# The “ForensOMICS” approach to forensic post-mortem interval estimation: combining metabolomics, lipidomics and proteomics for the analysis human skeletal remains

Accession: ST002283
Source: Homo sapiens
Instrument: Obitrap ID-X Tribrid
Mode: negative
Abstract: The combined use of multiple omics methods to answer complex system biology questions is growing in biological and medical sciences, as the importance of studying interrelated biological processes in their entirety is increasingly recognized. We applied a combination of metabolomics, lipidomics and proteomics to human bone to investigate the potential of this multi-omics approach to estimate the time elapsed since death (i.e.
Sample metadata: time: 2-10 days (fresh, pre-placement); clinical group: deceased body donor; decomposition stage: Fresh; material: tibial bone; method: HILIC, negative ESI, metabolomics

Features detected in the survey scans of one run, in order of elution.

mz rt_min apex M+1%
867.5904 10.36 5.5e4 -
1039.8231 10.37 5.2e4 -
527.2876 10.37 4.9e4 -
753.6781 10.38 5.7e4 -
976.7452 10.39 1.3e5 -
1015.8141 10.39 6.8e4 -
704.6539 10.39 6.6e4 -
710.6206 10.39 5.9e4 -
712.6448 10.39 4.8e4 -
726.6593 10.40 2.0e5 56
1047.8391 10.41 4.6e4 -
891.7262 10.42 4.7e4 60
1041.8301 10.42 4.5e4 -
756.6698 10.43 2.6e5 54
755.4602 10.43 2.1e5 -
791.6054 10.43 1.7e5 -
937.6262 10.43 1.7e5 77
823.5406 10.43 8.4e4 56
847.6671 10.43 7.2e4 64
1061.8281 10.43 6.4e4 54
761.6140 10.43 6.2e4 -
1192.9248 10.43 5.4e4 52
973.6616 10.43 5.2e4 -
1120.8858 10.43 4.5e4 -
1016.8174 10.43 4.5e4 -
954.6495 10.44 2.5e5 -
694.5621 10.44 2.4e5 48
833.6523 10.44 1.7e5 67
913.6048 10.44 1.4e5 48
866.5902 10.44 1.3e5 -
1101.8726 10.44 1.2e5 -
692.6177 10.44 1.1e5 44
698.6449 10.44 1.1e5 -
797.5067 10.44 1.1e5 56
694.5420 10.44 9.0e4 -
695.5789 10.44 7.8e4 -
724.6442 10.44 7.6e4 65
986.7705 10.44 7.1e4 -
757.4609 10.44 7.0e4 -
668.6103 10.44 7.0e4 -
